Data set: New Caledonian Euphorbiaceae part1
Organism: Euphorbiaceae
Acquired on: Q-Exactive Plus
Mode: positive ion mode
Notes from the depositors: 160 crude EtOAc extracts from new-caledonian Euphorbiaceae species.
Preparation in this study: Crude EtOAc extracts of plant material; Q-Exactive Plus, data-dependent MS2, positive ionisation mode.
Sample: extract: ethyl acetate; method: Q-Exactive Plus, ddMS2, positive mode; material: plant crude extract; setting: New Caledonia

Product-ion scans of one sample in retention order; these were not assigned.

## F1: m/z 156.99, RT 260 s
72.9376 <35>
74.9380 <297>
78.9975 <67>
92.9484 <102>
97.0079 <199>
106.9921 <443>
110.0715 <34>
113.9638 <52>
115.9642 <1000>
125.0025 <653>
126.9554 <42>
133.9745 <233>

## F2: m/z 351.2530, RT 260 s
64.9796 <184>
67.0547 <532>
69.0704 <190>
79.0546 <533>
81.0703 <718>
91.0544 <313>
93.0702 <848>
95.0857 <743>
105.0700 <678>
107.0857 <743>
109.1015 <311>
119.0856 <743>
121.1011 <760>
131.0858 <310>
133.1010 <1000>
135.1167 <796>
145.1008 <397>
147.1167 <932>
149.1323 <408>
159.1167 <391>
161.1321 <749>
171.1169 <316>
173.1323 <241>
175.1482 <354>
185.1326 <234>
199.1480 <196>
241.1950 <258>
259.2054 <996>

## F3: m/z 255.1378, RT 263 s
72.0812 <112>
79.0546 <73>
81.0703 <58>
83.0496 <71>
91.0545 <815>
105.0700 <1000>
106.0730 <59>
111.0442 <62>
117.0703 <55>
123.0804 <64>
128.0618 <77>
129.0698 <141>
133.0650 <54>
141.0692 <57>
143.0853 <691>
144.0884 <54>
153.0697 <145>
163.0749 <70>
167.0854 <48>
171.0801 <797>
172.0833 <78>
195.1163 <75>
199.0750 <123>
211.1115 <160>
213.1271 <50>
219.1168 <46>
237.1268 <71>
255.1376 <146>

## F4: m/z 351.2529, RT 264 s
67.0548 <392>
69.0704 <168>
79.0547 <382>
81.0703 <621>
91.0545 <323>
93.0702 <756>
95.0858 <486>
105.0701 <541>
107.0857 <569>
109.1013 <203>
119.0855 <799>
121.1013 <578>
131.0855 <311>
133.1011 <908>
135.1167 <666>
145.1012 <345>
147.1166 <1000>
149.1322 <378>
157.1010 <183>
159.1165 <360>
161.1323 <655>
171.1167 <222>
173.1316 <170>
175.1479 <364>
185.1321 <292>
199.1478 <146>
241.1949 <279>
259.2055 <996>

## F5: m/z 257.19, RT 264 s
93.0700 <104>
95.0857 <140>
105.0699 <99>
107.0857 <133>
109.1013 <119>
119.0855 <140>
121.1012 <1000>
122.1044 <69>
131.0858 <74>
133.1009 <86>
135.0802 <154>
143.0852 <139>
145.1010 <161>
149.0956 <67>
157.1008 <202>
159.1165 <141>
169.1008 <68>
171.1167 <106>
173.1321 <235>
183.1166 <93>
185.1319 <59>
197.1322 <81>
199.1478 <396>
201.1268 <83>
213.1636 <124>
215.1790 <94>
239.1794 <119>
257.1895 <496>

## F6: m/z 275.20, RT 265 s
67.0548 <209>
69.0704 <289>
81.0701 <376>
91.0545 <385>
93.0701 <544>
95.0858 <837>
105.0701 <653>
107.0855 <616>
109.0649 <226>
109.1013 <314>
119.0855 <762>
121.1011 <586>
131.0853 <435>
133.1010 <954>
135.0803 <420>
137.0959 <417>
145.1011 <621>
147.1165 <759>
149.0961 <228>
157.1010 <512>
159.1167 <604>
171.1157 <262>
173.1321 <1000>
183.1162 <303>
199.1480 <327>
201.1266 <219>
257.1891 <362>
275.2000 <959>

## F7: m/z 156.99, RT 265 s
53.9397 <37>
72.9376 <36>
74.9380 <330>
78.9974 <72>
92.9483 <101>
97.0078 <215>
106.9920 <468>
110.0713 <48>
113.9638 <34>
114.9659 <30>
115.9640 <1000>
125.0024 <688>
126.9553 <44>
133.9744 <236>
142.0774 <35>

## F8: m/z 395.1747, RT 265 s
98.0966 <1000>
182.1538 <156>
311.1165 <476>
312.1186 <71>
395.1743 <38>

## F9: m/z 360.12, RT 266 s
298.0831 <442>
299.0866 <172>
315.0854 <53>
326.0780 <1000>
327.0814 <455>
328.0842 <39>
343.0807 <172>
344.0878 <599>
345.0916 <235>
360.1152 <668>

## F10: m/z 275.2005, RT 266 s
55.0548 <285>
67.0548 <368>
69.0704 <337>
71.0497 <272>
79.0547 <363>
81.0703 <503>
85.0652 <263>
91.0546 <405>
93.0701 <713>
95.0858 <720>
105.0701 <801>
107.0857 <883>
109.1014 <336>
119.0856 <844>
121.1012 <846>
131.0853 <542>
133.1010 <887>
135.0802 <420>
135.1167 <392>
137.0958 <357>
145.1008 <559>
147.1164 <623>
149.0959 <310>
157.1008 <372>
159.1167 <765>
173.1323 <1000>
235.1686 <289>
275.1999 <819>

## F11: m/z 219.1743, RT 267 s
69.0703 <9>
79.0546 <8>
81.0702 <27>
93.0701 <23>
95.0859 <40>
105.0704 <35>
107.0856 <25>
109.1014 <20>
119.0858 <31>
121.1009 <34>
131.0851 <17>
133.1011 <32>
134.9563 <38>
145.1008 <34>
147.1166 <20>
149.0957 <10>
150.9509 <30>
152.9666 <20>
159.1169 <40>
161.1323 <40>
163.1113 <8>
173.1326 <18>
175.1479 <16>
177.1271 <10>
201.1634 <42>
203.1428 <216>
204.1464 <26>
219.1741 <1000>

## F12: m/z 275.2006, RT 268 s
55.0548 <168>
67.0548 <250>
69.0703 <188>
79.0547 <237>
81.0703 <322>
83.0858 <257>
85.0652 <87>
91.0543 <360>
93.0703 <283>
95.0857 <326>
105.0700 <740>
107.0856 <350>
109.1014 <179>
119.0856 <677>
121.1011 <263>
131.0855 <372>
133.1010 <1000>
135.0805 <86>
135.1163 <89>
145.1009 <422>
147.1167 <757>
149.0961 <208>
157.1010 <98>
159.1169 <369>
161.1323 <264>
173.1324 <288>
257.1902 <177>
275.2009 <954>

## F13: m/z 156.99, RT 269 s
53.9397 <31>
72.9376 <39>
74.9381 <299>
78.9975 <61>
92.9484 <100>
97.0079 <167>
106.9922 <386>
110.0714 <34>
113.9640 <38>
115.9642 <1000>
125.0026 <564>
126.9555 <34>
133.9746 <219>

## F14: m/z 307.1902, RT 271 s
55.0185 <55>
55.0549 <85>
57.0341 <254>
67.0547 <77>
69.0703 <56>
79.0546 <63>
81.0703 <246>
83.0495 <756>
91.0546 <57>
93.0702 <223>
95.0858 <200>
105.0699 <157>
107.0494 <78>
107.0856 <173>
109.0656 <105>
111.0442 <1000>
119.0857 <159>
121.1016 <70>
131.0857 <126>
133.1010 <180>
135.0802 <72>
137.0595 <55>
145.1014 <77>
147.0804 <67>
147.1169 <64>
149.1324 <62>
161.0957 <73>
289.1794 <81>

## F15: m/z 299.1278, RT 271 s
95.0498 <33>
103.0544 <37>
109.0650 <36>
131.0491 <1000>
132.0524 <61>
145.1012 <54>
153.0543 <103>
183.0803 <44>
225.0909 <166>

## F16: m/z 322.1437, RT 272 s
81.0704 <10>
93.0702 <6>
95.0860 <9>
107.0859 <8>
119.0859 <10>
121.1015 <7>
133.1016 <6>
134.0604 <9>
171.1378 <7>
292.0964 <189>
293.1004 <11>
304.1325 <19>
307.1198 <62>
322.1436 <1000>

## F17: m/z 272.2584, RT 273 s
57.0705 <163>
58.0658 <334>
71.0861 <109>
85.1015 <49>
104.0708 <603>
135.0804 <34>
272.2580 <1000>

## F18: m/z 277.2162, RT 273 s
55.0549 <140>
57.0341 <167>
63.9163 <145>
67.0548 <355>
69.0705 <211>
71.0497 <228>
79.0547 <485>
81.0703 <588>
83.0860 <130>
91.0546 <150>
93.0702 <1000>
95.0858 <563>
97.1015 <120>
105.0700 <196>
107.0857 <786>
109.1013 <291>
119.0856 <234>
121.1012 <831>
131.0853 <136>
133.1012 <222>
135.1167 <685>
145.1010 <129>
147.1167 <226>
149.1324 <428>
163.1475 <118>
173.1318 <136>
187.1481 <135>
277.2157 <298>

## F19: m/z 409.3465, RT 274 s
69.0703 <152>
81.0703 <314>
93.0702 <165>
95.0858 <1000>
107.0858 <290>
109.1014 <404>
119.0855 <248>
121.1012 <394>
123.1169 <235>
133.1012 <219>
135.1167 <269>
137.1324 <149>
145.1009 <205>
147.1162 <174>
149.1323 <223>
159.1164 <176>
161.1328 <197>
163.1480 <253>
173.1323 <175>
175.1483 <209>
177.1632 <162>
187.1479 <880>
189.1633 <251>
191.1791 <159>
201.1635 <327>
203.1429 <193>
203.1791 <167>
409.3453 <164>

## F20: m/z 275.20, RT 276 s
55.0549 <207>
67.0548 <269>
69.0705 <212>
79.0546 <180>
81.0704 <282>
83.0860 <144>
91.0546 <461>
93.0702 <329>
95.0858 <297>
105.0701 <777>
107.0859 <299>
109.1012 <185>
117.0699 <88>
119.0856 <646>
121.1011 <193>
131.0856 <241>
133.1012 <1000>
135.0803 <81>
135.1169 <111>
145.1010 <330>
147.1167 <729>
149.0960 <120>
159.1167 <186>
161.1324 <159>
173.1326 <125>
229.1954 <85>
257.1889 <110>
275.2004 <844>

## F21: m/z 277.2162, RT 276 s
55.0549 <271>
67.0548 <526>
69.0704 <286>
79.0547 <533>
81.0703 <745>
83.0859 <202>
91.0545 <181>
93.0702 <1000>
95.0858 <800>
97.0651 <115>
105.0702 <237>
107.0857 <895>
109.1014 <374>
119.0857 <242>
121.1012 <828>
123.1168 <118>
131.0852 <124>
133.1011 <294>
135.1167 <893>
137.0961 <147>
145.1007 <117>
147.1167 <269>
149.1323 <517>
159.1164 <147>
161.1325 <150>
163.1475 <105>
259.2058 <179>
277.2159 <592>

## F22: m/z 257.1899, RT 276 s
67.0547 <71>
69.0702 <90>
81.0703 <103>
93.0703 <124>
95.0859 <127>
105.0701 <103>
107.0859 <124>
109.1013 <162>
119.0855 <167>
121.1012 <1000>
131.0852 <159>
133.1015 <99>
135.0804 <185>
143.0854 <153>
145.1012 <263>
157.1010 <188>
159.1166 <172>
169.1008 <104>
171.1163 <113>
173.1321 <235>
183.1169 <125>
197.1328 <109>
199.1480 <430>
201.1275 <88>
213.1631 <94>
215.1784 <94>
239.1785 <159>
257.1898 <443>

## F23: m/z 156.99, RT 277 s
74.9380 <291>
78.9975 <67>
92.9484 <104>
97.0079 <173>
106.9921 <366>
115.9642 <1000>
125.0025 <584>
126.9553 <33>
133.9745 <217>

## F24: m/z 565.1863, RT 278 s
63.9580 <125>
131.0491 <237>
241.0491 <33>
255.0645 <52>
287.0547 <289>
288.0580 <36>
301.0710 <56>
315.0495 <993>
316.0530 <104>
329.0663 <66>
333.0598 <203>
357.0599 <1000>
358.0637 <117>
375.0705 <553>
376.0735 <67>

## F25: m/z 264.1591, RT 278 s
57.0705 <158>
93.0338 <47>
95.0494 <202>
111.0442 <96>
123.0440 <927>
124.0474 <45>
149.0231 <215>
166.0496 <1000>
167.0536 <59>
197.0964 <33>
209.0958 <57>
221.1313 <33>
223.1108 <32>
247.1474 <41>
264.1590 <143>

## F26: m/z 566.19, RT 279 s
91.0545 <32>
131.0491 <296>
132.0524 <46>
241.0488 <36>
245.0444 <43>
255.0644 <45>
287.0546 <344>
288.0574 <59>
301.0701 <71>
315.0495 <1000>
316.0530 <250>
329.0656 <88>
333.0603 <201>
334.0633 <39>
357.0601 <899>
358.0634 <265>
375.0706 <515>
376.0737 <173>

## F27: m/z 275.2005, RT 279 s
55.0549 <135>
64.0438 <175>
67.0548 <253>
69.0704 <230>
79.0547 <212>
81.0703 <480>
83.0860 <160>
91.0546 <517>
93.0702 <326>
95.0859 <366>
105.0701 <786>
107.0858 <292>
109.1014 <149>
117.0699 <130>
119.0856 <852>
121.1011 <235>
131.0855 <255>
133.1011 <961>
135.0801 <126>
135.1167 <124>
145.1012 <382>
147.1167 <850>
149.0959 <181>
159.1167 <356>
161.1323 <231>
173.1326 <189>
257.1905 <158>
275.2004 <1000>

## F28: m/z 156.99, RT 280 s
72.9377 <30>
74.9380 <297>
78.9975 <64>
92.9484 <105>
97.0079 <163>
106.9921 <367>
110.0716 <39>
113.9639 <32>
115.9642 <1000>
125.0025 <554>
126.9554 <32>
133.9745 <229>

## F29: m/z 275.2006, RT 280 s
55.0549 <297>
67.0548 <387>
69.0704 <298>
79.0547 <320>
81.0703 <652>
83.0859 <190>
91.0546 <518>
93.0702 <555>
95.0859 <521>
105.0701 <879>
107.0858 <436>
109.0651 <129>
109.1014 <247>
119.0856 <915>
121.1012 <404>
131.0855 <277>
133.1011 <1000>
134.1045 <208>
135.0803 <132>
135.1167 <255>
145.1012 <300>
147.1167 <985>
148.1201 <177>
149.0959 <222>
159.1166 <296>
161.1324 <241>
173.1324 <225>
275.2003 <891>

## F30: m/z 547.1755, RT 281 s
91.0546 <138>
131.0491 <34>
163.0388 <42>
195.0808 <48>
247.0748 <76>
261.0906 <35>
289.0851 <61>
303.1169 <44>
317.0804 <33>
321.1271 <55>
331.1111 <37>
349.1221 <1000>
350.1258 <163>
377.1166 <126>
395.1263 <104>
405.1109 <34>
483.1590 <86>

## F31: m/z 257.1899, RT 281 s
64.0311 <364>
81.0703 <415>
93.0702 <223>
95.0859 <409>
107.0857 <230>
109.1015 <243>
119.0853 <344>
121.1012 <996>
129.0698 <229>
131.0856 <551>
133.1012 <234>
135.0804 <295>
143.0851 <317>
145.1013 <929>
157.1012 <499>
159.1167 <822>
169.1003 <283>
171.1168 <538>
173.1320 <512>
183.1167 <579>
197.1330 <358>
199.1117 <218>
199.1480 <591>
213.1635 <228>
215.1791 <242>
239.0703 <800>
239.1793 <447>
257.1895 <1000>

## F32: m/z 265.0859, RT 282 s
81.0702 <49>
91.0546 <531>
95.0857 <38>
105.0337 <46>
109.1013 <34>
115.0544 <44>
121.0286 <34>
123.0443 <95>
131.0490 <134>
159.0437 <250>
166.0499 <113>
181.1010 <53>
191.0855 <82>
209.0957 <316>
210.0991 <47>
219.0802 <248>
220.0838 <41>
221.1317 <40>
223.1110 <38>
237.0907 <1000>
238.0938 <109>
247.0749 <92>
247.1480 <45>

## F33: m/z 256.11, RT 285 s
131.0491 <191>
165.0697 <61>
182.0725 <40>
197.0960 <245>
210.0674 <62>
225.0908 <1000>
256.1091 <36>

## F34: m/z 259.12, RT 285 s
131.0491 <107>
132.0525 <136>
166.0731 <65>
183.0759 <47>
197.0960 <43>
198.0994 <240>
199.1023 <33>
211.0707 <60>
225.0908 <90>
226.0942 <1000>
227.0970 <185>

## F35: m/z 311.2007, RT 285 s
81.0704 <59>
91.0545 <31>
93.0703 <43>
95.0860 <48>
98.0968 <113>
105.0705 <37>
107.0855 <51>
119.0857 <37>
121.0650 <51>
123.0805 <42>
145.1013 <34>
151.0753 <1000>
157.1016 <47>
195.1175 <57>
209.1171 <32>
209.1327 <42>
223.1481 <46>
235.1478 <52>
249.1631 <57>
250.1708 <54>
251.1435 <35>
251.1787 <54>
278.1658 <30>
293.1893 <125>
311.2000 <126>

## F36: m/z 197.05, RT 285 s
55.9350 <104>
70.9583 <80>
72.9377 <125>
90.9480 <95>
111.9847 <77>
113.9638 <728>
127.9794 <98>
128.9509 <102>
131.9742 <292>
145.9898 <137>
151.0114 <77>
156.0156 <210>
157.0112 <86>
162.0145 <86>
165.0697 <727>
166.0166 <280>
166.0756 <144>
167.0853 <137>
169.0230 <266>
169.1010 <173>
170.0125 <103>
171.0181 <77>
178.0284 <1000>
181.0650 <121>
182.0725 <626>
183.0777 <83>
193.0647 <74>
195.0801 <300>

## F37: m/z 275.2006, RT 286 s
55.0549 <186>
64.0429 <211>
64.0467 <164>
67.0548 <251>
69.0705 <206>
79.0548 <210>
81.0704 <441>
83.0859 <168>
91.0546 <422>
93.0702 <352>
95.0858 <307>
105.0702 <667>
107.0858 <321>
109.0650 <155>
109.1014 <144>
117.0703 <146>
119.0856 <604>
121.1012 <267>
131.0854 <236>
133.1012 <1000>
135.0803 <128>
135.1168 <181>
145.1010 <245>
147.1167 <612>
149.0962 <164>
159.1173 <187>
161.1323 <170>
275.2001 <647>

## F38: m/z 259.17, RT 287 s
131.0492 <110>
132.0525 <122>
166.0729 <65>
183.0764 <52>
197.0956 <45>
198.0993 <246>
199.1017 <52>
211.0707 <58>
225.0910 <99>
226.0942 <1000>
227.0969 <279>
259.1667 <424>

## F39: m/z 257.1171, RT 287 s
131.0492 <185>
165.0700 <57>
182.0726 <39>
197.0960 <233>
210.0673 <64>
225.0908 <1000>
226.0943 <106>
257.1169 <41>

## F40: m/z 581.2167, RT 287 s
91.0546 <73>
105.0337 <35>
114.0915 <36>
131.0490 <233>
165.0540 <38>
197.0597 <70>
225.0544 <183>
263.0705 <69>
325.1228 <36>
329.1180 <173>
343.1319 <31>
371.1274 <1000>
372.1298 <144>
413.1388 <212>
414.1419 <38>

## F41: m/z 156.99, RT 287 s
74.9380 <312>
78.9975 <52>
92.9484 <102>
97.0079 <134>
106.9922 <308>
115.9642 <1000>
125.0025 <459>
133.9746 <228>

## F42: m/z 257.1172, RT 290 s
131.0491 <171>
165.0698 <61>
182.0723 <35>
197.0959 <231>
198.0997 <34>
210.0670 <57>
225.0908 <1000>
226.0944 <120>
257.1166 <35>

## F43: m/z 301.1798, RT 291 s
55.0549 <17>
69.0703 <18>
83.0859 <28>
95.0857 <20>
107.0858 <28>
121.1013 <47>
139.1114 <19>
147.0803 <19>
147.1169 <27>
149.0597 <260>
163.0754 <44>
171.0803 <180>
173.0962 <16>
175.0756 <30>
185.0963 <21>
189.0910 <57>
197.0963 <18>
199.1117 <16>
201.0912 <18>
203.1061 <40>
213.0914 <21>
215.1066 <83>
227.1069 <28>
229.1224 <35>
241.1224 <18>
241.1576 <16>
283.1689 <88>
301.1797 <1000>

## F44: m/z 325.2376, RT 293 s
55.0550 <260>
57.0706 <439>
67.0549 <598>
69.0705 <654>
71.0862 <319>
81.0704 <1000>
83.0861 <726>
85.1019 <157>
93.0704 <296>
95.0860 <949>
97.0650 <258>
97.1016 <478>
107.0858 <344>
109.1015 <684>
111.0809 <285>
111.1168 <174>
121.1014 <659>
123.1170 <441>
125.0962 <267>
133.1018 <157>
135.1170 <656>
139.1120 <226>
149.1325 <530>
153.1273 <167>
163.1485 <130>
205.1951 <321>
223.2055 <159>
325.2378 <188>

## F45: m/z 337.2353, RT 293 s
69.0705 <61>
81.0703 <69>
85.0652 <37>
93.0701 <47>
95.0860 <75>
123.0798 <36>
123.1168 <42>
337.2346 <1000>

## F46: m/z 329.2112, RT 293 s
81.0703 <832>
93.0702 <329>
95.0860 <352>
105.0701 <274>
107.0858 <660>
119.0857 <624>
121.0648 <260>
121.1011 <266>
131.0855 <270>
135.0805 <463>
145.1013 <488>
149.0958 <283>
151.1114 <338>
157.1009 <427>
159.1167 <313>
165.0907 <440>
195.1166 <327>
203.1065 <542>
209.1325 <333>
223.1475 <438>
227.1429 <330>
235.1483 <252>
241.1591 <257>
249.1638 <264>
251.1791 <376>
293.1899 <739>
311.2005 <1000>
329.2109 <380>

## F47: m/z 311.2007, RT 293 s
67.0548 <123>
81.0704 <257>
93.0703 <167>
95.0859 <162>
98.0967 <174>
105.0703 <157>
107.0859 <189>
119.0858 <213>
131.0855 <138>
143.0855 <180>
145.1010 <217>
151.0753 <1000>
157.1011 <285>
169.1009 <145>
181.1010 <143>
183.1169 <145>
195.1168 <273>
207.1169 <119>
209.1324 <238>
221.1326 <137>
223.1480 <446>
235.1475 <220>
249.1637 <274>
250.1710 <169>
251.1427 <137>
251.1785 <201>
293.1897 <494>
311.2001 <601>

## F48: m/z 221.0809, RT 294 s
57.0704 <5>
63.9501 <10>
63.9538 <27>
81.0701 <5>
93.0700 <9>
95.0859 <5>
107.0856 <11>
119.0854 <10>
133.1011 <11>
147.1166 <5>
165.0547 <31>
174.9850 <11>
193.0854 <10>
203.0703 <107>
221.0807 <1000>

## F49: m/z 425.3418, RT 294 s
69.0706 <242>
81.0704 <584>
83.0859 <175>
93.0703 <307>
95.0860 <1000>
105.0702 <341>
107.0858 <397>
109.1014 <414>
119.0858 <346>
121.1014 <556>
123.1170 <288>
131.0859 <245>
133.1012 <377>
135.1167 <461>
137.1324 <471>
143.0854 <351>
145.1010 <198>
147.1167 <348>
149.1326 <290>
157.1011 <351>
159.1171 <256>
161.1329 <296>
173.1326 <256>
175.1483 <202>
185.1324 <194>
189.1639 <305>
191.1797 <556>
199.1479 <303>

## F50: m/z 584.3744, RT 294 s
404.3313 <103>
405.3349 <15>
584.3737 <1000>

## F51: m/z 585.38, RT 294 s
64.0454 <12>
64.0492 <25>
200.1438 <11>
404.3313 <151>
405.3344 <75>
585.3772 <1000>
